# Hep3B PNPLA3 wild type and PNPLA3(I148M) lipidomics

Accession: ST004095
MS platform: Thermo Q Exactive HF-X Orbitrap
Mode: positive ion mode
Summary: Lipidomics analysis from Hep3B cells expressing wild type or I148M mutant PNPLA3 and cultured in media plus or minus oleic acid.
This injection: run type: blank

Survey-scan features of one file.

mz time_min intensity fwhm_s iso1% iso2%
701.619 6.20 1.7e7 50 52 21
681.650 6.20 8.3e6 30 - -
723.601 6.20 5.1e6 20 48 13
393.297 6.21 7.7e6 6 25 4
371.315 6.21 3.0e6 7 25 -
388.342 6.21 1.7e6 7 24 -
416.373 6.21 1.4e6 6 23 -
409.271 6.21 8.2e5 6 27 -
718.646 6.23 1.3e6 47 - -
682.654 6.24 3.7e6 50 - -
746.671 6.24 1.8e6 9 - -
665.597 6.24 1.4e6 48 - -
540.447 6.26 1.8e6 95 - -
704.634 6.26 1.1e6 22 - -
571.461 6.26 9.4e5 51 - -
527.434 6.26 8.6e5 62 - -
699.603 6.27 1.2e6 24 51 -
683.657 6.29 1.0e6 25 - -
452.394 6.29 1.0e6 80 32 -
556.442 6.30 1.5e6 61 31 -
468.389 6.30 8.6e5 88 - -
570.457 6.32 2.9e6 73 - -
614.483 6.32 2.8e6 64 35 -
526.431 6.32 2.8e6 92 - -
644.494 6.32 1.3e6 65 39 -
688.520 6.32 1.0e6 52 - -
790.588 6.33 8.5e5 48 46 12
584.473 6.39 1.8e6 65 - -
716.551 6.39 9.9e5 55 - -
337.235 6.44 8.6e5 50 - -
659.513 6.44 8.1e5 50 - -
746.562 6.45 1.2e6 48 - -
672.525 6.50 1.3e6 61 - -
482.405 6.54 2.0e6 88 - -
628.499 6.54 1.7e6 60 37 10
702.536 6.54 1.7e6 55 37 17
496.420 6.54 1.5e6 76 36 -
512.416 6.54 1.3e6 72 - -
438.379 6.54 1.0e6 149 31 -
401.075 6.56 8.6e5 5 29 -
702.213 6.57 1.4e8 8 65 50
705.211 6.57 3.2e7 8 42 15
729.224 6.57 3.1e7 9 60 46
723.142 6.57 6.1e6 7 65 55
371.101 6.57 6.0e6 7 32 16
707.168 6.57 5.6e6 7 67 53
445.120 6.57 5.3e6 8 43 23
415.127 6.57 4.3e6 7 33 17
429.088 6.57 2.3e6 7 42 25
355.070 6.57 2.1e6 7 36 21
341.108 6.57 1.9e6 9 22 13
489.146 6.57 1.7e6 7 48 34
667.176 6.57 1.5e6 6 59 49
716.228 6.57 1.3e6 11 70 62
651.145 6.57 1.0e6 7 66 45
658.510 6.59 2.2e6 62 - -
725.607 6.73 9.0e5 73 - -
739.573 6.74 1.0e6 32 49 -
725.687 6.79 1.6e6 27 45 11
704.633 6.79 1.5e6 68 24 -
630.190 6.91 2.9e6 9 54 36
745.656 7.08 7.9e6 32 40 -
729.650 7.17 1.1e6 38 56 -
338.341 7.20 6.6e6 5 26 3
360.323 7.20 3.9e6 5 22 -
718.646 7.20 2.4e6 57 48 -
675.676 7.20 1.8e6 4 47 10
683.657 7.20 1.2e6 68 - -
697.659 7.20 8.2e5 5 56 -
701.619 7.21 3.3e7 67 50 -
552.196 7.21 2.5e6 7 53 34
665.597 7.21 2.4e6 57 - -
699.603 7.21 1.9e6 69 - -
684.611 7.21 1.2e6 60 31 -
419.315 7.21 1.0e6 20 29 -
612.163 7.28 3.4e6 13 54 41
683.608 7.40 2.5e6 59 - -
747.679 7.40 1.5e6 14 - -
666.601 7.40 1.3e6 21 27 -
493.473 7.40 1.1e6 275 - -
700.606 7.40 9.5e5 71 - -
681.650 7.42 1.2e7 68 46 -
703.628 7.42 5.3e6 71 - -
454.425 7.42 1.9e6 7 33 -
492.402 7.45 1.0e6 8 33 -
760.694 7.49 8.5e5 58 - -
746.663 7.53 3.0e6 23 - -
723.601 7.54 8.0e6 72 48 -
503.107 7.62 1.2e6 5 - -
776.232 7.63 1.8e8 7 74 60
803.243 7.63 3.9e7 7 65 55
781.187 7.63 4.2e6 9 77 54
797.161 7.63 3.7e6 7 70 65
371.101 7.63 3.7e6 9 31 22
415.127 7.63 3.3e6 8 37 17
445.120 7.63 3.2e6 7 42 25
741.194 7.63 2.6e6 5 65 52
341.108 7.63 2.3e6 7 21 12
355.070 7.63 1.7e6 7 30 13
429.088 7.63 1.4e6 7 30 22
